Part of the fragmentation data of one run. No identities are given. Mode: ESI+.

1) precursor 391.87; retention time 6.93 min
* 278.62 -> 100
* 148.87 -> 74
* 260.41 -> 59
* 166.68 -> 22
* 259.50 -> 8
* 112.39 -> 6
* 180.43 -> 3
* 258.31 -> 3

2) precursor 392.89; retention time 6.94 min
* 279.70 -> 100
* 148.85 -> 65
* 149.84 -> 60
* 278.58 -> 56
* 261.38 -> 51
* 260.09 -> 35
* 166.77 -> 24
* 167.67 -> 13
* 280.69 -> 12
* 260.73 -> 12
* 180.71 -> 6
* 113.28 -> 5
* 112.24 -> 5
* 262.40 -> 4
* 257.36 -> 2
* 258.35 -> 2
* 162.72 -> 2
* 150.95 -> 2

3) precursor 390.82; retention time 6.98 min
* 148.86 -> 100
* 278.68 -> 70
* 166.64 -> 46
* 260.48 -> 22
* 259.82 -> 9
* 112.49 -> 3
* 277.94 -> 3
* 180.62 -> 3

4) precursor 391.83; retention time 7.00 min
* 278.61 -> 100
* 148.87 -> 66
* 260.35 -> 60
* 166.63 -> 33
* 277.71 -> 5
* 112.48 -> 4
* 258.99 -> 3
* 162.79 -> 2
* 279.63 -> 2

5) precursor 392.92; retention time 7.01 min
* 279.62 -> 100
* 148.85 -> 75
* 261.43 -> 57
* 278.67 -> 53
* 166.68 -> 37
* 149.83 -> 29
* 260.18 -> 27
* 167.65 -> 25
* 280.64 -> 12
* 260.80 -> 10
* 150.91 -> 10
* 262.46 -> 7
* 277.64 -> 6
* 168.64 -> 6
* 113.13 -> 6
* 112.07 -> 5
* 259.24 -> 5
* 165.83 -> 4
* 256.57 -> 4

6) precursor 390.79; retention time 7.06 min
* 148.87 -> 100
* 278.60 -> 85
* 166.66 -> 52
* 260.46 -> 27
* 259.81 -> 4
* 112.51 -> 4
* 162.86 -> 3
* 166.02 -> 3
* 277.46 -> 2
* 259.15 -> 2
* 180.45 -> 2

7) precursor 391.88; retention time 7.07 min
* 278.63 -> 100
* 148.87 -> 71
* 260.37 -> 66
* 166.66 -> 29
* 259.43 -> 7
* 112.50 -> 7
* 277.69 -> 4
* 258.27 -> 3
* 279.63 -> 2

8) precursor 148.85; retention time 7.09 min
* 148.82 -> 100
* 130.58 -> 9
* 92.70 -> 3
* 134.24 -> 3
* 116.63 -> 3
* 100.52 -> 2
* 132.88 -> 2
* 85.83 -> 1

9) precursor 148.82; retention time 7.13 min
* 148.80 -> 100
* 116.33 -> 14
* 85.69 -> 6
* 130.65 -> 5
* 84.98 -> 4
* 134.83 -> 2
* 106.92 -> 2
* 102.77 -> 2
* 72.23 -> 1
* 104.90 -> 1

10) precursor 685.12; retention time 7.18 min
* 429.72 -> 100
* 684.83 -> 61
* 428.80 -> 43
* 358.41 -> 25
* 359.47 -> 15
* 355.68 -> 8
* 445.57 -> 6
* 683.18 -> 6
* 355.00 -> 4
* 387.31 -> 3
* 667.65 -> 3
* 342.16 -> 3
* 372.40 -> 3
* 298.57 -> 2
* 581.66 -> 2
* 370.67 -> 2
* 446.83 -> 2

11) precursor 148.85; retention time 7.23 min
* 148.82 -> 100
* 116.35 -> 15
* 130.74 -> 6
* 134.45 -> 5
* 131.62 -> 4
* 70.59 -> 4
* 120.11 -> 4
* 146.93 -> 2
* 129.40 -> 1

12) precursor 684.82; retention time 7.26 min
* 428.73 -> 100
* 429.77 -> 28
* 354.64 -> 14
* 358.47 -> 10
* 684.91 -> 7
* 444.68 -> 5
* 238.33 -> 4
* 294.66 -> 4
* 372.79 -> 3

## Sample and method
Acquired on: LCQ Advantage
Preparation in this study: Culture extracts fractionated into seven fractions (A-G), each run in triplicate; LC-MS/MS on an LCQ Advantage ion trap.
Run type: medium control
Treatment: untreated
Study: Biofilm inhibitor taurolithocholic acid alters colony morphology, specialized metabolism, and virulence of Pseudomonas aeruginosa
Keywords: Bile acids, biofilms, taurolithocholic acid
